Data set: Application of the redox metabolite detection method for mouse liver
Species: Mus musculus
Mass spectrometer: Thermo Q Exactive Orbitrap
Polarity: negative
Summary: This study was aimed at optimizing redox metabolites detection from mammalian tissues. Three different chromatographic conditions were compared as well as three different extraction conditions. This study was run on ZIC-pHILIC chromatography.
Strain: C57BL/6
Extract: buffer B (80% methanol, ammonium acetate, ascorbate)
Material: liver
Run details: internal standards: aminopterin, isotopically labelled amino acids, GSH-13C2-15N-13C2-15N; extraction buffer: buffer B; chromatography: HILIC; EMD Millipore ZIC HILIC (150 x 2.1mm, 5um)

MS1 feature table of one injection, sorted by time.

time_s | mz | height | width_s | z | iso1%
1184 | 503.824 | 3.6e4 | 9 | - | -
1184 | 685.780 | 3.5e4 | 21 | - | -
1184 | 738.761 | 3.2e4 | 15 | - | -
1184 | 401.371 | 2.5e4 | 25 | - | -
1184 | 540.808 | 2.4e4 | 18 | - | -
1184 | 246.943 | 2.4e4 | 12 | - | -
1184 | 352.865 | 2.2e4 | 3 | - | -
1186 | 117.019 | 1.2e5 | 92 | - | -
1186 | 144.976 | 9.4e4 | 53 | - | -
1186 | 164.955 | 5.0e4 | 63 | - | -
1186 | 384.877 | 3.4e4 | 6 | - | -
1186 | 356.886 | 2.8e4 | 30 | - | -
1186 | 157.051 | 2.6e4 | 12 | - | -
1186 | 406.882 | 2.3e4 | 41 | - | -
1187 | 386.881 | 3.9e4 | 6 | - | -
1187 | 662.773 | 2.8e4 | 20 | - | -
1187 | 682.772 | 2.6e4 | 21 | - | -
1187 | 453.851 | 2.6e4 | 9 | - | -
1187 | 182.010 | 2.2e4 | 29 | - | -
1187 | 411.863 | 2.2e4 | 14 | - | -
1189 | 234.945 | 3.1e4 | 18 | - | -
1189 | 94.030 | 2.6e4 | 18 | - | -
1189 | 389.872 | 2.0e4 | 11 | - | -
1190 | 141.020 | 2.3e4 | 9 | - | -
1192 | 564.795 | 2.1e4 | 6 | - | -
1192 | 355.872 | 5.3e4 | 12 | - | -
1192 | 425.844 | 2.6e4 | 6 | - | -
1192 | 511.812 | 2.4e4 | 3 | - | -
1192 | 734.738 | 2.1e4 | 9 | - | -
1192 | 165.997 | 2.1e4 | 12 | - | -
1193 | 352.865 | 2.8e4 | 11 | - | -
1193 | 840.706 | 3.9e4 | 14 | - | -
1193 | 111.045 | 2.3e4 | 134 | - | -
1196 | 408.855 | 6.1e4 | 11 | - | -
1196 | 628.773 | 6.1e4 | 9 | - | -
1196 | 562.800 | 4.8e4 | 12 | - | -
1196 | 375.869 | 4.6e4 | 6 | - | -
1196 | 372.861 | 2.4e4 | 16 | - | -
1196 | 594.792 | 2.0e4 | 5 | - | -
1198 | 456.835 | 8.5e4 | 13 | - | -
1198 | 522.806 | 5.7e4 | 14 | - | -
1198 | 405.847 | 3.1e4 | 10 | - | -
1199 | 410.826 | 3.2e4 | 11 | - | -
1199 | 413.834 | 3.0e4 | 8 | - | -
1199 | 450.818 | 2.8e4 | 10 | - | -
1199 | 516.789 | 2.5e4 | 7 | - | -
1199 | 433.831 | 2.3e4 | 6 | - | -
1199 | 328.889 | 2.2e4 | 11 | - | -
1199 | 169.099 | 2.2e4 | 27 | - | -
1201 | 538.780 | 3.8e4 | 9 | - | -
1201 | 432.817 | 1.0e5 | 11 | - | -
1201 | 96.978 | 4.8e4 | 14 | - | -
1201 | 424.830 | 3.0e4 | 6 | 1 | 36
1201 | 578.774 | 2.5e4 | 8 | - | -
1201 | 388.868 | 2.3e4 | 11 | - | -
1202 | 366.845 | 1.3e5 | 9 | - | -
1202 | 472.809 | 4.6e4 | 12 | - | -
1202 | 344.854 | 4.4e4 | 9 | - | -
1202 | 282.903 | 4.0e4 | 8 | - | -
1202 | 322.896 | 2.5e4 | 13 | - | -
1202 | 246.904 | 2.2e4 | 15 | - | -
1204 | 368.842 | 2.1e4 | 9 | - | -
1204 | 129.092 | 1.1e5 | 21 | 1 | 12
1204 | 448.791 | 8.9e4 | 10 | - | -
1205 | 118.958 | 7.1e4 | 8 | - | -
1205 | 178.934 | 6.3e4 | 18 | - | -
1205 | 488.783 | 4.8e4 | 8 | - | -
1205 | 554.756 | 3.9e4 | 8 | - | -
1205 | 328.850 | 3.3e4 | 9 | - | -
1205 | 426.799 | 3.1e4 | 9 | - | -
1205 | 222.924 | 3.0e4 | 17 | - | -
1205 | 404.842 | 2.7e4 | 4 | - | -
1205 | 278.882 | 2.4e4 | 10 | - | -
1205 | 105.936 | 2.1e4 | 63 | - | -
1207 | 382.819 | 1.1e5 | 15 | - | -
1207 | 504.757 | 4.0e4 | 12 | - | -
1207 | 570.730 | 2.8e4 | 14 | - | -
1207 | 384.817 | 2.8e4 | 12 | - | -
1207 | 360.828 | 2.8e4 | 16 | - | -
1207 | 216.931 | 2.5e4 | 27 | - | -
1207 | 250.919 | 2.2e4 | 10 | - | -
1207 | 207.139 | 2.0e4 | 12 | - | -
1208 | 238.889 | 5.8e4 | 15 | - | -
1208 | 262.878 | 3.6e4 | 18 | - | -
1208 | 586.704 | 3.1e4 | 11 | - | -
1208 | 610.724 | 2.2e4 | 11 | - | -
1210 | 442.773 | 2.6e4 | 5 | - | -
1210 | 464.765 | 9.9e4 | 11 | - | -
1210 | 344.824 | 3.6e4 | 17 | - | -
1210 | 466.763 | 3.0e4 | 6 | - | -
1211 | 604.676 | 2.2e4 | 13 | - | -
1213 | 222.886 | 8.2e4 | 56 | - | -
1213 | 520.731 | 5.0e4 | 12 | - | -
1213 | 156.943 | 3.0e4 | 8 | - | -
1213 | 163.062 | 2.6e4 | 53 | - | -
1213 | 223.135 | 2.3e4 | 8 | - | -
1214 | 602.677 | 3.5e4 | 23 | - | -
1214 | 96.978 | 4.4e4 | 14 | - | -
1214 | 740.592 | 2.1e4 | 15 | - | -
1214 | 83.014 | 2.0e4 | 18 | - | -
